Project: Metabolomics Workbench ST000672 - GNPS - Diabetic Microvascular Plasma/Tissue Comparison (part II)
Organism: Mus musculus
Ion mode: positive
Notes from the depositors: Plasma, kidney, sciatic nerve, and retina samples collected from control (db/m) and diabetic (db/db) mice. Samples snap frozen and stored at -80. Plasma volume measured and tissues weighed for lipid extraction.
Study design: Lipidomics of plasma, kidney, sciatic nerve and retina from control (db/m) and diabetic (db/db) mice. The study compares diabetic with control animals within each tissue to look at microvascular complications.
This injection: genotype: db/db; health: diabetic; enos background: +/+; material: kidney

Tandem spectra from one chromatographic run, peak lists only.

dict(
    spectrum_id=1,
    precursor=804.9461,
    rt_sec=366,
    mass=np.array([184.0739,717.5762,760.4277,782.5778,783.5709,784.5599,784.5790,784.6334,785.5854]),
    rel=np.array([100,13,6,7,47,9,25,10,17])
)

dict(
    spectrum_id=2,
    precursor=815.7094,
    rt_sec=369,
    mass=np.array([184.0735,630.5514,806.5674,807.5703,808.5735]),
    rel=np.array([24,13,91,100,23])
)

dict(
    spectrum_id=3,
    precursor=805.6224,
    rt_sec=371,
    mass=np.array([184.0739,185.0780,621.4821,622.4874,645.4857,718.5920,745.4717,746.4789,758.5729,759.5593,760.5782,769.4788,782.5690,783.5711,784.5743,785.5846]),
    rel=np.array([87,9,22,99,6,6,17,100,8,6,7,8,54,21,15,10])
)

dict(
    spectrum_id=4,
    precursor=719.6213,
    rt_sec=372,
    mass=np.array([184.0733,185.0759,186.0786,578.5145]),
    rel=np.array([100,33,10,4])
)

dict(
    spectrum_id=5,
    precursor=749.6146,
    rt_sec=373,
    mass=np.array([184.0733,185.0771,361.2708,362.2747,388.2604,389.2621,608.5117,749.6114]),
    rel=np.array([31,1,2,2,1,2,4,100])
)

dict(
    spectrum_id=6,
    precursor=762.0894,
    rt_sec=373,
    mass=np.array([184.0728,185.0766,186.0773,187.0810]),
    rel=np.array([100,40,31,6])
)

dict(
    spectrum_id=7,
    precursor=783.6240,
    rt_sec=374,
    mass=np.array([125.0000,184.0729,185.0754,781.0705]),
    rel=np.array([9,100,40,13])
)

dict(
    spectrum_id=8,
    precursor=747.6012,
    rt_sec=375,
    mass=np.array([184.0730,362.2450,363.2549,364.2605,384.2637,385.2688,386.2765,606.4945,720.5579,729.5713,747.5944]),
    rel=np.array([28,4,3,1,2,2,4,2,2,1,100])
)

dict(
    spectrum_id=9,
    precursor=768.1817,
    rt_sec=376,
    mass=np.array([184.0733,579.5336,599.5021,624.5065,625.5095,626.5123,627.5169,751.5484,758.5683,759.5699,760.5719,761.5723]),
    rel=np.array([23,100,8,4,14,23,39,8,36,58,39,4])
)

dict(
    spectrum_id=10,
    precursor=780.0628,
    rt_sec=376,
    mass=np.array([146.9827,184.0733,185.0757,575.4988,597.4855,623.4993,624.5068,625.5150,721.4759,758.5688,759.5724,760.5736,778.0655]),
    rel=np.array([5,100,10,6,34,6,11,15,48,58,75,31,4])
)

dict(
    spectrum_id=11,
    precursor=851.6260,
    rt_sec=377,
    mass=np.array([623.5021,764.5194,851.6216]),
    rel=np.array([100,95,54])
)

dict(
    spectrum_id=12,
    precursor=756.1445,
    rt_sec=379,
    mass=np.array([184.0729,185.0797,614.5115]),
    rel=np.array([100,7,7])
)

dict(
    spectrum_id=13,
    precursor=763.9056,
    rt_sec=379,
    mass=np.array([623.5012]),
    rel=np.array([100])
)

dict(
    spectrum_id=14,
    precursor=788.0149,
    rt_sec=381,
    mass=np.array([184.0736,185.0757,186.0778,187.0812,603.5274,647.5082]),
    rel=np.array([100,36,30,5,43,9])
)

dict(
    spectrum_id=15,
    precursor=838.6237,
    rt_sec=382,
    mass=np.array([184.0730,185.0761,343.1931,479.1867,653.5473,665.5452,735.4281,778.4644,838.6122]),
    rel=np.array([10,3,4,3,49,2,27,59,100])
)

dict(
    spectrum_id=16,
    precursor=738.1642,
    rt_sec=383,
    mass=np.array([184.0700,184.0775,313.2722,575.4869,575.5108,576.5244,577.5073,597.4881,599.4975,600.5181,601.4938,717.5069,717.5258]),
    rel=np.array([9,11,26,6,32,15,19,100,38,10,10,11,7])
)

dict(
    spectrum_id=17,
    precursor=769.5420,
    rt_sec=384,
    mass=np.array([184.0730,185.0775,340.2955,599.5073,600.5079,626.5227,627.5255,628.5295]),
    rel=np.array([25,5,4,6,29,21,21,100])
)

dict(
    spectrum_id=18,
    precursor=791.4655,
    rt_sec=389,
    mass=np.array([184.0736,185.0763,606.5526,649.5193,650.5204]),
    rel=np.array([55,7,14,9,100])
)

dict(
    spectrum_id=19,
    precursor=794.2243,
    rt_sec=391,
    mass=np.array([125.0006,184.0738,185.0766,186.0782,792.0589]),
    rel=np.array([6,100,36,12,7])
)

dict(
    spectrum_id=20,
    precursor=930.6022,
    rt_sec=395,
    mass=np.array([341.3063,627.5339,734.5679,818.5952,846.5706,894.5964,912.5816,912.6071,930.6064]),
    rel=np.array([6,56,3,5,14,3,6,6,100])
)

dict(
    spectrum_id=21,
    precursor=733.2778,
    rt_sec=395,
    mass=np.array([184.0719,184.0984,185.0768,186.0801,715.5944]),
    rel=np.array([100,4,24,6,6])
)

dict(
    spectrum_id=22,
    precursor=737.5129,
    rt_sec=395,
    mass=np.array([184.0733,185.0764,186.0781,187.0800,735.2175]),
    rel=np.array([100,46,35,5,6])
)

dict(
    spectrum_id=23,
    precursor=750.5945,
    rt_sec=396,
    mass=np.array([184.0728,364.2611,365.2648,366.2679,385.2741,386.2781,387.2820,509.2849,510.2876,609.5208,732.5237]),
    rel=np.array([4,27,30,14,35,67,60,4,5,100,6])
)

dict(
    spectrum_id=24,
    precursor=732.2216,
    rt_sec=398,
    mass=np.array([184.0733,185.0767,590.5196,591.5219]),
    rel=np.array([100,8,8,16])
)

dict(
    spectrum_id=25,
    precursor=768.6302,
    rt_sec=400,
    mass=np.array([125.0003,184.0735,625.5193,626.5217,627.5276,766.1358]),
    rel=np.array([6,100,5,8,80,8])
)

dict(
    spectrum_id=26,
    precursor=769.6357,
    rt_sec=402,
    mass=np.array([184.0738,185.0767,627.5316,628.5364,760.5823,761.5864,762.5881]),
    rel=np.array([100,16,7,94,38,40,6])
)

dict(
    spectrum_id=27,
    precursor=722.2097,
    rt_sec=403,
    mass=np.array([170.0597,184.0722,240.2411,361.2743,364.2643,551.5049,551.5605,552.5093,553.5129]),
    rel=np.array([6,8,4,5,8,14,5,52,100])
)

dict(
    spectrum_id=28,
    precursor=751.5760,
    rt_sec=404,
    mass=np.array([361.2729,362.2773,364.2612,365.2648,387.2892,388.2933,390.2763,391.2809,510.2970,511.3008,609.5234,610.5264,733.5350]),
    rel=np.array([16,17,40,30,77,100,12,10,4,7,5,79,7])
)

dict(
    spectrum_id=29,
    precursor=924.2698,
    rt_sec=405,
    mass=np.array([184.0720,223.0626,267.0001,281.0527,297.0710,341.0154,341.0292,355.0674,371.1018,415.0338,429.0838,429.1028,445.1158,503.1108,792.5925,835.6274,836.6052,837.5878,837.6193,889.2150,889.2419,924.2701]),
    rel=np.array([3,3,10,10,4,9,6,29,29,3,8,6,22,5,3,11,18,10,11,9,3,100])
)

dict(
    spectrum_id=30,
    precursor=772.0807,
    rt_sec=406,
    mass=np.array([184.0732,185.0775,599.4882,603.5081,628.5335,629.5368,630.5436,631.5474,724.5255,760.5869,761.5917]),
    rel=np.array([100,9,5,6,7,7,14,9,6,19,13])
)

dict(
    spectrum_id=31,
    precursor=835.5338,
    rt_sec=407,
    mass=np.array([125.0004,184.0733,185.0756,832.9375]),
    rel=np.array([9,100,36,20])
)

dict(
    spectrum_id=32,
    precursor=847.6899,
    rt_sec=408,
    mass=np.array([184.0741,760.5833,835.5994,847.6827]),
    rel=np.array([16,100,4,19])
)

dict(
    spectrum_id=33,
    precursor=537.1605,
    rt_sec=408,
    mass=np.array([264.2743,265.0244,266.0202,281.0527,282.0500,326.9873,327.9637,341.0227,342.0009,415.0431,416.0424,504.0779,504.0969,520.1407,520.5188,537.1621]),
    rel=np.array([6,6,6,32,66,3,4,5,5,19,14,4,6,32,20,100])
)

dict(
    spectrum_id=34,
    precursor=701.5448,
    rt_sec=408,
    mass=np.array([184.0748,266.2809,280.2728,313.2758,314.2826,337.2736,338.2784,339.2988,364.2600,365.2661,461.2877,560.5120,683.5166]),
    rel=np.array([21,4,4,6,4,91,100,4,52,39,9,43,12])
)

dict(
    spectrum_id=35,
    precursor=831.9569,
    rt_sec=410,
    mass=np.array([184.0744,185.0781,603.5358,649.5109,744.5621,744.5789,744.6091,748.5972,773.4915,810.6014,811.5994,812.6113]),
    rel=np.array([100,9,7,7,6,8,4,4,18,100,94,42])
)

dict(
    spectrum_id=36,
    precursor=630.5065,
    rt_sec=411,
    mass=np.array([284.3347,285.2430,293.2292,311.2376,385.2728,595.4678,613.4808,630.5048]),
    rel=np.array([5,100,7,12,20,39,22,80])
)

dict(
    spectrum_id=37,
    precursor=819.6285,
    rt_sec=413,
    mass=np.array([184.0737,185.0760,678.5512,786.6000,810.5991,811.6027,812.6047]),
    rel=np.array([34,4,27,5,100,99,13])
)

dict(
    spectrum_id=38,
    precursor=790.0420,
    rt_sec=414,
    mass=np.array([184.0735,185.0766,186.0784,187.0806,610.5766,628.5896,649.5179]),
    rel=np.array([100,42,30,5,10,18,7])
)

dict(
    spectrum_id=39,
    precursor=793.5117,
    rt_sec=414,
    mass=np.array([651.5349,652.5367]),
    rel=np.array([18,100])
)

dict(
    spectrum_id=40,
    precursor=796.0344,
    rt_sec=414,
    mass=np.array([184.0743,185.0784,627.5378,652.5385,653.5380,654.5464,655.5486,786.5989,787.6019,788.6090]),
    rel=np.array([40,5,12,24,23,100,31,49,81,39])
)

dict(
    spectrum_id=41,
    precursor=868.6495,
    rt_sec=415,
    mass=np.array([184.0745,628.5286,683.6103,769.5433,810.6003,868.6559]),
    rel=np.array([12,5,4,6,100,26])
)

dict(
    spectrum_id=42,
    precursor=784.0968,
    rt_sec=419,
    mass=np.array([184.0735,185.0768,628.5373]),
    rel=np.array([100,5,7])
)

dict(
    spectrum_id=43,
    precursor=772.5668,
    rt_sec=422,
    mass=np.array([184.0735,342.3088,343.3116,603.5330,628.5377,629.5405,630.5436,631.5468,772.5716]),
    rel=np.array([5,3,3,27,3,22,15,59,100])
)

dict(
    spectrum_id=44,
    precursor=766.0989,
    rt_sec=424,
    mass=np.array([184.0723,185.0766,341.3053,378.2739,379.2780,387.2907,388.2941,389.2948,603.5334,604.5419,605.5383,623.5314,624.5189,625.5184,627.5272,628.5272,628.5458,629.5436,723.4800,723.5243,745.5526,745.5720]),
    rel=np.array([48,5,4,8,8,17,22,5,16,6,7,4,10,100,10,5,6,6,14,4,5,8])
)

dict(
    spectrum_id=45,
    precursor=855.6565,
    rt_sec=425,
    mass=np.array([341.3054,627.5295,628.5375,768.5519,855.6565]),
    rel=np.array([6,100,4,98,53])
)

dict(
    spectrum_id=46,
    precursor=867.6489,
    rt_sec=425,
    mass=np.array([184.0712,341.3073,627.5325,682.5764,764.4583,768.5527,784.5815,806.4869,807.5030,809.5925,867.6498]),
    rel=np.array([4,8,100,7,30,89,5,5,71,9,35])
)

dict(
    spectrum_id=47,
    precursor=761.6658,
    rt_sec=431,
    mass=np.array([184.0739,185.0768,186.0780,743.6335]),
    rel=np.array([100,30,10,4])
)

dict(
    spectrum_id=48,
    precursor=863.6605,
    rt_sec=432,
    mass=np.array([184.0726,185.0751,385.2738,392.2934,635.5394,762.5906,776.5538]),
    rel=np.array([34,4,22,13,9,4,100])
)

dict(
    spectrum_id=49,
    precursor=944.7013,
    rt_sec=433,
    mass=np.array([262.2530,584.5756,602.5820,620.5939,764.6364,782.6484,926.6849,944.6993]),
    rel=np.array([18,13,90,13,31,11,100,90])
)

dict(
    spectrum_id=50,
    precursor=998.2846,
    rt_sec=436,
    mass=np.array([207.0341,221.0883,266.9964,281.0503,341.0166,355.0697,371.1053,415.0392,429.0886,445.1202,503.1077,638.6093,639.6016,656.6224,657.6242,818.6873,819.6873,963.2420,980.7224,981.7252,981.7782,998.2880]),
    rel=np.array([1,2,4,6,7,21,17,2,14,11,9,3,3,11,14,1,6,12,8,19,3,100])
)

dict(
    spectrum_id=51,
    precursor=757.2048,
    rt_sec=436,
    mass=np.array([184.0754,264.2769,294.3125,361.2780,362.2750,363.2775,364.2833,365.2813,392.3007,394.2988,395.3070,576.5542,577.5619,577.5836,614.5678,615.5624,616.5616,734.5572,738.6241,739.6107,739.6393,752.5502]),
    rel=np.array([47,47,40,55,39,50,50,38,67,34,62,41,25,57,43,47,75,33,82,79,100,40])
)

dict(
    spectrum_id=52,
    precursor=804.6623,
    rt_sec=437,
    mass=np.array([184.0730,186.0824,386.2643,390.2849,415.3214,417.3363,580.5373,606.5854,624.5919,642.6011,663.5369,663.5699,746.6089,802.1217,804.6539]),
    rel=np.array([28,2,2,3,5,2,13,3,9,13,4,9,48,2,100])
)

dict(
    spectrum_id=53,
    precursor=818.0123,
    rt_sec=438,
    mass=np.array([184.0747,465.3484,550.3372,656.6219,758.4899,758.5131,759.6302,759.6536]),
    rel=np.array([100,7,10,11,19,10,6,6])
)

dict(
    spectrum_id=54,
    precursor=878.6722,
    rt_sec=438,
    mass=np.array([184.0735,763.6074,820.6205]),
    rel=np.array([15,10,100])
)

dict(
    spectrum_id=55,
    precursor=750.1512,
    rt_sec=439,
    mass=np.array([164.0062,184.0740,185.0737,185.1037,186.0749,361.2750,386.2829,387.2780,390.2836,392.2917,579.5509,580.5211,606.5504,607.5486,608.5310,608.5684,609.4991,609.5249,609.5506,609.6107,707.4958,720.5554]),
    rel=np.array([5,100,50,10,30,21,11,7,27,20,49,33,14,18,14,7,7,25,45,5,83,20])
)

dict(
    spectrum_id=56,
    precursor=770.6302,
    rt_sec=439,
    mass=np.array([184.0738,341.3048,629.5483]),
    rel=np.array([68,6,100])
)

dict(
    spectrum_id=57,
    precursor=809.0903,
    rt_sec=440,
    mass=np.array([184.0730,185.0794,186.0759,580.5317,624.5287,624.5693,625.5502,625.5776,626.5762,667.5682,668.5712,721.5369,721.5825,748.5515,749.5419,749.5688,749.6078,750.5654,762.5896,762.6274,789.6254,790.6454]),
    rel=np.array([100,21,5,12,11,9,16,28,16,42,50,5,5,5,8,21,5,17,7,5,27,11])
)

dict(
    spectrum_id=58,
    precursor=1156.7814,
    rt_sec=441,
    mass=np.array([652.6253,670.6321,832.6888,994.7359,1156.7938]),
    rel=np.array([20,100,7,17,89])
)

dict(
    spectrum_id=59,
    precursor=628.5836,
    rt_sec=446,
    mass=np.array([252.2750,262.2480,264.2533,264.2712,265.2586,282.2789,300.2865,342.3106,592.5617,610.5737,628.5878]),
    rel=np.array([3,9,2,5,3,10,4,5,9,51,100])
)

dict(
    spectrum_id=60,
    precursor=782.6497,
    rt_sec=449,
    mass=np.array([184.0740,262.2550,584.5820,599.5031,602.5848,620.6005,640.5720,641.5622,723.5113,764.6407]),
    rel=np.array([96,27,13,4,42,9,4,33,7,100])
)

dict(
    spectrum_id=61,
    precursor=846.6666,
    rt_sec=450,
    mass=np.array([184.0736,684.6397,788.6137,846.6663]),
    rel=np.array([12,4,100,24])
)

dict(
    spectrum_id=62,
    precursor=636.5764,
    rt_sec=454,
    mass=np.array([313.2736,314.2800,337.2737,339.2898,363.2876,601.5189,619.5275]),
    rel=np.array([7,4,52,58,5,100,31])
)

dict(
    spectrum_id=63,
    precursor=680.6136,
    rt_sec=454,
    mass=np.array([439.2039,495.2662,551.3281,607.3915,663.4540]),
    rel=np.array([5,23,24,35,100])
)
